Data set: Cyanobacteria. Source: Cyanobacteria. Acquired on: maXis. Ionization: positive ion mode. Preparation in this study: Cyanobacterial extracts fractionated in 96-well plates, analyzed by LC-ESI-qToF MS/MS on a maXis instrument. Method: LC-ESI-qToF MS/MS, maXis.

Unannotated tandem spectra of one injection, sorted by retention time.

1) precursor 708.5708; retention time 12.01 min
```
665.4630 (I=13)
664.4558 (I=43)
664.3265 (I=3)
663.4541 (I=77)
609.6520 (I=3)
609.3997 (I=4)
608.4017 (I=8)
607.3878 (I=24)
554.3499 (I=4)
553.3358 (I=4)
552.3281 (I=15)
551.3256 (I=72)
498.2776 (I=5)
497.2787 (I=5)
496.2688 (I=37)
495.2659 (I=100)
484.3455 (I=3)
440.1994 (I=11)
439.2051 (I=30)
383.1369 (I=8)
227.9626 (I=3)
226.9490 (I=8)
```

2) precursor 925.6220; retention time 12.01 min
```
923.5245 (I=18)
907.5233 (I=30)
686.4391 (I=16)
685.4324 (I=29)
685.2886 (I=21)
684.2853 (I=55)
683.2814 (I=100)
682.2804 (I=27)
624.8330 (I=21)
623.2691 (I=21)
598.2548 (I=21)
541.2227 (I=17)
539.2441 (I=24)
527.2123 (I=30)
383.9397 (I=16)
362.9279 (I=23)
267.0879 (I=16)
264.1326 (I=19)
263.1262 (I=35)
261.1316 (I=27)
226.9529 (I=39)
158.9715 (I=29)
```

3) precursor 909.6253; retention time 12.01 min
```
907.5858 (I=26)
906.5732 (I=39)
905.5631 (I=39)
904.5565 (I=16)
770.8463 (I=26)
702.8713 (I=19)
664.3054 (I=21)
663.3027 (I=25)
662.3029 (I=31)
661.3063 (I=14)
634.8739 (I=13)
607.2891 (I=27)
578.2708 (I=13)
577.2748 (I=38)
576.2670 (I=48)
566.8916 (I=20)
549.2773 (I=17)
498.9092 (I=26)
430.9143 (I=33)
362.9257 (I=16)
249.1818 (I=15)
226.9493 (I=100)
```

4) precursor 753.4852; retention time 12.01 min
```
751.5244 (I=4)
750.5411 (I=5)
726.4819 (I=4)
712.3865 (I=7)
711.3809 (I=26)
710.3864 (I=18)
709.3755 (I=26)
704.4357 (I=4)
695.3411 (I=6)
688.5197 (I=4)
687.4420 (I=17)
686.4366 (I=50)
685.4354 (I=100)
685.3594 (I=5)
684.6147 (I=4)
671.3929 (I=4)
547.3357 (I=4)
469.8688 (I=5)
305.9703 (I=6)
226.9530 (I=9)
175.9594 (I=4)
158.9619 (I=6)
```

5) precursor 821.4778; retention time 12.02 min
```
794.5032 (I=5)
687.4456 (I=14)
686.4406 (I=40)
685.7335 (I=5)
685.4342 (I=100)
685.3073 (I=6)
608.8859 (I=6)
585.3108 (I=6)
561.1637 (I=5)
414.0977 (I=5)
380.1245 (I=5)
378.9151 (I=6)
291.1872 (I=5)
267.9698 (I=6)
226.9527 (I=16)
164.1473 (I=6)
163.1190 (I=4)
162.1079 (I=9)
161.1073 (I=14)
157.1343 (I=5)
157.0819 (I=6)
156.0860 (I=5)
```

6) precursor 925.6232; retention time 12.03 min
```
922.0065 (I=22)
908.5441 (I=22)
907.5308 (I=20)
893.5089 (I=22)
709.3386 (I=14)
685.2844 (I=18)
684.2855 (I=80)
683.2825 (I=100)
682.2732 (I=28)
657.2568 (I=22)
613.2510 (I=15)
598.2554 (I=16)
597.2460 (I=42)
543.2382 (I=21)
542.2283 (I=25)
539.2354 (I=20)
264.1330 (I=28)
263.1238 (I=81)
242.9733 (I=15)
226.9514 (I=23)
175.1576 (I=14)
158.9626 (I=16)
```

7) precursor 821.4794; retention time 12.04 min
```
786.0390 (I=7)
756.8821 (I=7)
687.4406 (I=9)
686.4370 (I=50)
685.8273 (I=7)
685.4333 (I=100)
625.2897 (I=6)
583.8329 (I=6)
553.4312 (I=6)
463.8535 (I=8)
430.9124 (I=8)
404.9208 (I=7)
389.8489 (I=6)
362.9279 (I=9)
269.9894 (I=8)
265.9700 (I=6)
264.9294 (I=7)
226.9449 (I=15)
163.1213 (I=6)
161.1062 (I=11)
160.1112 (I=8)
158.9639 (I=6)
```

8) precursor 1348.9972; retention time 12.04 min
```
1344.8525 (I=3)
1180.7554 (I=3)
925.5548 (I=4)
910.5771 (I=6)
909.5521 (I=8)
874.7021 (I=5)
853.6161 (I=3)
761.7948 (I=4)
746.9248 (I=3)
726.4785 (I=3)
688.4393 (I=6)
687.4355 (I=7)
686.6697 (I=3)
686.4348 (I=41)
685.8637 (I=3)
685.4346 (I=100)
634.8764 (I=5)
515.9166 (I=3)
498.9193 (I=6)
429.0945 (I=4)
421.8260 (I=4)
226.9520 (I=7)
```

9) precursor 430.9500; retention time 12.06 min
```
429.3943 (I=5)
428.8359 (I=5)
402.2249 (I=4)
390.4549 (I=4)
365.1845 (I=5)
364.2306 (I=5)
363.0618 (I=5)
363.0080 (I=6)
320.9475 (I=4)
311.3659 (I=4)
295.0124 (I=12)
293.2751 (I=4)
229.0117 (I=5)
228.0062 (I=7)
227.0058 (I=100)
209.0880 (I=5)
184.9329 (I=4)
159.0014 (I=11)
115.1524 (I=6)
99.0684 (I=4)
90.9980 (I=4)
50.9824 (I=5)
```

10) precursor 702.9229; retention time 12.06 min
```
699.6521 (I=14)
699.1497 (I=15)
670.1277 (I=10)
663.6128 (I=23)
607.5400 (I=11)
567.0316 (I=27)
551.4717 (I=34)
499.0200 (I=32)
495.3807 (I=49)
451.8560 (I=10)
432.0210 (I=18)
431.0813 (I=19)
431.0203 (I=74)
401.3155 (I=9)
363.0137 (I=42)
345.2354 (I=10)
329.3368 (I=10)
295.0093 (I=21)
263.2508 (I=10)
227.0062 (I=100)
159.0015 (I=43)
148.8675 (I=10)
```

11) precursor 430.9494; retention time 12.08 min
```
429.4213 (I=7)
429.3691 (I=6)
429.3360 (I=6)
429.2742 (I=5)
428.4269 (I=12)
363.0177 (I=14)
297.1463 (I=6)
295.0027 (I=7)
268.0451 (I=5)
252.9352 (I=6)
229.0122 (I=6)
228.0063 (I=12)
227.0084 (I=100)
160.0020 (I=6)
159.0023 (I=29)
```

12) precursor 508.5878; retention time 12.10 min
```
506.5691 (I=23)
499.3578 (I=24)
498.3134 (I=22)
471.7947 (I=23)
468.3866 (I=21)
458.9095 (I=22)
441.2402 (I=31)
435.0927 (I=28)
421.2876 (I=22)
361.8756 (I=22)
351.1796 (I=27)
327.3429 (I=24)
326.3390 (I=27)
285.3363 (I=26)
284.2964 (I=53)
270.3133 (I=36)
256.2946 (I=38)
256.2624 (I=100)
254.2899 (I=24)
252.2664 (I=21)
226.9475 (I=25)
130.1248 (I=25)
```

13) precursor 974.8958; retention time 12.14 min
```
932.5179 (I=10)
931.5249 (I=9)
910.5621 (I=28)
909.5514 (I=44)
906.8296 (I=9)
838.8307 (I=23)
702.8523 (I=18)
634.8868 (I=11)
566.8847 (I=12)
498.9012 (I=15)
496.5673 (I=16)
495.5677 (I=54)
494.5637 (I=100)
468.5403 (I=11)
467.5337 (I=12)
466.5332 (I=49)
430.9155 (I=33)
362.9242 (I=45)
355.1501 (I=10)
315.2257 (I=16)
294.9496 (I=10)
226.9518 (I=27)
```

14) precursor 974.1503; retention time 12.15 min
```
970.7914 (I=9)
969.6510 (I=9)
931.5319 (I=20)
910.5491 (I=37)
909.5539 (I=40)
906.8242 (I=9)
838.8329 (I=13)
770.8533 (I=9)
702.8649 (I=25)
634.8704 (I=10)
566.8762 (I=18)
496.5670 (I=11)
495.5663 (I=36)
494.5639 (I=100)
467.5346 (I=10)
466.5341 (I=44)
430.9105 (I=17)
362.9263 (I=33)
294.9441 (I=11)
227.9564 (I=16)
226.9514 (I=67)
158.9611 (I=13)
```

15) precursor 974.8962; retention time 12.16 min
```
932.5327 (I=14)
925.5251 (I=9)
910.5469 (I=28)
909.5439 (I=36)
838.8307 (I=28)
770.8391 (I=10)
718.3134 (I=9)
702.8641 (I=22)
621.2645 (I=8)
566.8808 (I=10)
498.8950 (I=9)
496.5618 (I=11)
495.5686 (I=34)
494.5663 (I=100)
467.5370 (I=14)
466.5343 (I=55)
430.9141 (I=14)
362.9238 (I=27)
309.1438 (I=9)
227.9489 (I=9)
226.9507 (I=56)
158.9615 (I=18)
```

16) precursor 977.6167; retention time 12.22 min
```
977.6186 (I=11)
910.5450 (I=32)
909.5515 (I=66)
906.8392 (I=13)
838.8343 (I=15)
770.8553 (I=23)
702.8716 (I=44)
634.8626 (I=14)
566.8834 (I=15)
555.2550 (I=14)
514.8789 (I=12)
502.4997 (I=26)
498.8982 (I=16)
496.5768 (I=11)
495.5718 (I=46)
494.5656 (I=93)
467.5302 (I=11)
466.5327 (I=46)
430.9093 (I=22)
365.0698 (I=12)
362.9241 (I=32)
226.9514 (I=100)
```

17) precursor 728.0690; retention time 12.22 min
```
725.6670 (I=3)
725.0169 (I=3)
703.4620 (I=3)
695.9332 (I=3)
692.4643 (I=3)
687.5260 (I=3)
687.4412 (I=25)
687.2209 (I=4)
686.4396 (I=53)
685.7612 (I=4)
685.6099 (I=3)
685.4357 (I=100)
663.5541 (I=4)
588.5459 (I=3)
566.8821 (I=4)
386.9206 (I=3)
375.8425 (I=3)
352.8918 (I=4)
257.2717 (I=3)
226.9493 (I=8)
200.9557 (I=3)
158.9714 (I=4)
```

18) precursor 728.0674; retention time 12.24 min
```
726.4595 (I=4)
725.9307 (I=4)
725.5729 (I=3)
707.1667 (I=3)
698.4916 (I=3)
697.4854 (I=4)
688.4366 (I=3)
687.4374 (I=17)
686.4388 (I=46)
685.5375 (I=4)
685.4326 (I=100)
663.4646 (I=3)
596.3849 (I=3)
593.9141 (I=3)
579.3889 (I=3)
475.3264 (I=3)
422.8764 (I=3)
298.9105 (I=3)
252.8696 (I=3)
251.1260 (I=3)
224.0196 (I=3)
218.1441 (I=3)
```

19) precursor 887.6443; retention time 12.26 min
```
885.5502 (I=23)
870.5588 (I=6)
869.5602 (I=12)
829.5497 (I=10)
828.5515 (I=19)
827.5441 (I=42)
809.5353 (I=7)
593.2761 (I=10)
577.2700 (I=10)
576.2689 (I=37)
575.2639 (I=100)
548.2714 (I=12)
547.2690 (I=17)
533.2530 (I=7)
517.2481 (I=6)
516.2480 (I=20)
515.2440 (I=40)
487.2494 (I=13)
474.2383 (I=9)
473.2349 (I=13)
460.2196 (I=6)
459.2176 (I=16)
```

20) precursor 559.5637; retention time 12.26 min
```
557.4844 (I=48)
518.0387 (I=59)
507.9170 (I=56)
457.0309 (I=52)
420.8729 (I=51)
377.8001 (I=45)
362.9244 (I=40)
352.8997 (I=49)
287.1605 (I=45)
286.9481 (I=51)
282.2755 (I=49)
280.2000 (I=89)
279.1942 (I=85)
226.9495 (I=100)
218.9227 (I=40)
207.9569 (I=43)
156.9845 (I=61)
107.9634 (I=59)
```

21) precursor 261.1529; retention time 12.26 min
```
259.1993 (I=82)
259.1151 (I=98)
259.0199 (I=82)
178.9879 (I=100)
135.0504 (I=100)
```

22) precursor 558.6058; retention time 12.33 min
```
556.4697 (I=62)
556.4322 (I=62)
556.3292 (I=61)
555.8268 (I=61)
555.5173 (I=55)
555.3635 (I=67)
555.3157 (I=77)
493.1654 (I=59)
422.1579 (I=55)
421.8881 (I=72)
354.9145 (I=70)
353.9180 (I=81)
352.9094 (I=55)
303.1924 (I=78)
282.3127 (I=64)
279.2918 (I=67)
279.1978 (I=59)
219.9943 (I=58)
216.9269 (I=75)
195.1120 (I=67)
165.1226 (I=67)
120.0415 (I=100)
```

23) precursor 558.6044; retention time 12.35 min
```
556.8784 (I=22)
556.4717 (I=21)
555.3445 (I=37)
542.5380 (I=22)
539.7885 (I=21)
536.0873 (I=28)
498.9043 (I=41)
489.0384 (I=21)
460.2874 (I=21)
430.9209 (I=100)
420.8785 (I=32)
406.0677 (I=24)
362.9226 (I=26)
355.9011 (I=20)
289.0881 (I=22)
285.9148 (I=21)
280.1969 (I=21)
279.1891 (I=47)
263.1259 (I=21)
226.9521 (I=39)
216.9240 (I=30)
167.8802 (I=25)
```

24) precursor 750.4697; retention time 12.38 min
```
748.5742 (I=8)
747.8500 (I=29)
746.8517 (I=29)
713.3794 (I=16)
712.3814 (I=21)
711.3831 (I=85)
710.3884 (I=47)
709.3818 (I=100)
694.3599 (I=12)
693.3561 (I=11)
686.4415 (I=10)
685.4373 (I=21)
671.9767 (I=8)
559.1302 (I=8)
548.8365 (I=8)
498.8693 (I=8)
466.5382 (I=9)
430.9145 (I=17)
362.9245 (I=11)
256.9656 (I=9)
226.9525 (I=21)
158.9631 (I=8)
```

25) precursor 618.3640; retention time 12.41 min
```
580.2890 (I=15)
579.2867 (I=38)
578.2936 (I=14)
577.2892 (I=100)
565.2437 (I=7)
564.2433 (I=12)
563.2626 (I=10)
562.2459 (I=10)
524.2297 (I=11)
523.2269 (I=44)
522.2272 (I=32)
521.2249 (I=61)
430.9122 (I=6)
335.0672 (I=65)
334.0732 (I=16)
333.0693 (I=100)
318.0526 (I=8)
317.0541 (I=32)
316.0615 (I=10)
315.0571 (I=75)
299.0272 (I=9)
226.9522 (I=9)
```

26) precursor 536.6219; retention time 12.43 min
```
533.3608 (I=58)
445.3721 (I=45)
444.3715 (I=97)
351.9705 (I=37)
312.3307 (I=37)
285.2958 (I=88)
284.2925 (I=100)
282.3160 (I=92)
252.1867 (I=42)
248.9433 (I=48)
240.1781 (I=45)
226.9485 (I=37)
211.1458 (I=45)
197.1407 (I=39)
194.1072 (I=42)
185.1345 (I=39)
184.1287 (I=42)
162.1523 (I=39)
160.1190 (I=43)
145.0999 (I=38)
143.0865 (I=40)
129.9910 (I=39)
```

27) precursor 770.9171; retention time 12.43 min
```
702.6259 (I=7)
641.5409 (I=6)
635.8763 (I=8)
634.8847 (I=19)
633.5777 (I=8)
567.8901 (I=6)
566.8896 (I=21)
501.8731 (I=8)
499.9493 (I=6)
498.8993 (I=59)
430.9200 (I=41)
417.0026 (I=6)
362.9296 (I=33)
326.3177 (I=8)
294.9753 (I=7)
294.9335 (I=7)
235.1342 (I=9)
228.9584 (I=7)
227.9531 (I=8)
226.9512 (I=100)
158.9649 (I=31)
90.9760 (I=8)
```

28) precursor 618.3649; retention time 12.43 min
```
580.2852 (I=14)
579.2872 (I=48)
578.2894 (I=27)
577.2862 (I=88)
562.2577 (I=7)
524.2263 (I=11)
523.2204 (I=30)
522.5964 (I=8)
522.2252 (I=28)
521.2238 (I=48)
430.9149 (I=10)
336.0744 (I=10)
335.0664 (I=49)
334.0708 (I=31)
333.0679 (I=100)
317.0544 (I=29)
316.0586 (I=20)
315.0556 (I=73)
301.0194 (I=6)
299.0260 (I=7)
297.1056 (I=7)
191.1391 (I=6)
```

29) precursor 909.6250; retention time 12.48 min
```
907.5322 (I=74)
906.5668 (I=21)
905.5685 (I=40)
846.5350 (I=9)
838.8179 (I=9)
772.8815 (I=11)
770.8423 (I=20)
702.8632 (I=17)
664.2984 (I=12)
663.3061 (I=14)
634.8663 (I=31)
577.2621 (I=9)
575.2684 (I=15)
539.2412 (I=16)
517.2451 (I=10)
498.8937 (I=11)
430.9120 (I=11)
362.9217 (I=23)
294.9354 (I=16)
227.9518 (I=11)
226.9493 (I=100)
158.9636 (I=16)
```

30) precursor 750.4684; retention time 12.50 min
```
747.8348 (I=9)
746.8483 (I=13)
724.8250 (I=8)
716.5136 (I=7)
712.3788 (I=17)
711.3779 (I=39)
710.3790 (I=43)
709.3758 (I=100)
709.2513 (I=7)
695.4200 (I=6)
695.3403 (I=6)
693.3445 (I=10)
685.4321 (I=13)
617.5052 (I=10)
581.0649 (I=7)
494.5530 (I=12)
397.3318 (I=6)
378.8938 (I=6)
362.9193 (I=14)
243.1306 (I=7)
226.9487 (I=11)
90.9717 (I=7)
```

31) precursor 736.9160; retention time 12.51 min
```
735.3895 (I=10)
733.8188 (I=20)
699.1030 (I=10)
634.8674 (I=11)
601.1987 (I=10)
600.6183 (I=9)
566.8815 (I=22)
522.5934 (I=10)
498.8997 (I=11)
495.5584 (I=12)
432.9015 (I=16)
430.9126 (I=41)
424.8499 (I=10)
363.9141 (I=9)
362.9232 (I=21)
303.1630 (I=11)
294.9388 (I=18)
243.9348 (I=9)
227.9537 (I=11)
226.9494 (I=100)
158.9623 (I=12)
81.0926 (I=9)
```

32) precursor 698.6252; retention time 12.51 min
```
696.6432 (I=6)
696.4330 (I=6)
695.4514 (I=6)
692.8355 (I=7)
669.5090 (I=6)
642.1119 (I=6)
634.8547 (I=8)
630.1830 (I=7)
566.8864 (I=14)
498.9031 (I=33)
431.9018 (I=8)
430.9097 (I=77)
426.1592 (I=6)
363.9203 (I=7)
362.9224 (I=22)
294.9397 (I=11)
292.2154 (I=7)
231.1963 (I=8)
226.9489 (I=100)
200.9461 (I=6)
195.0248 (I=8)
158.9624 (I=35)
```

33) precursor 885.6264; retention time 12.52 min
```
885.6277 (I=100)
828.6154 (I=2)
827.6212 (I=2)
826.5982 (I=3)
825.5986 (I=3)
809.6058 (I=2)
593.3271 (I=2)
576.3163 (I=4)
575.3116 (I=5)
547.3160 (I=2)
515.2844 (I=7)
505.2702 (I=2)
498.9417 (I=3)
488.2940 (I=2)
487.2855 (I=2)
474.2802 (I=1)
473.2640 (I=2)
430.9463 (I=3)
362.9597 (I=2)
294.9563 (I=1)
226.9692 (I=7)
158.9769 (I=1)
```
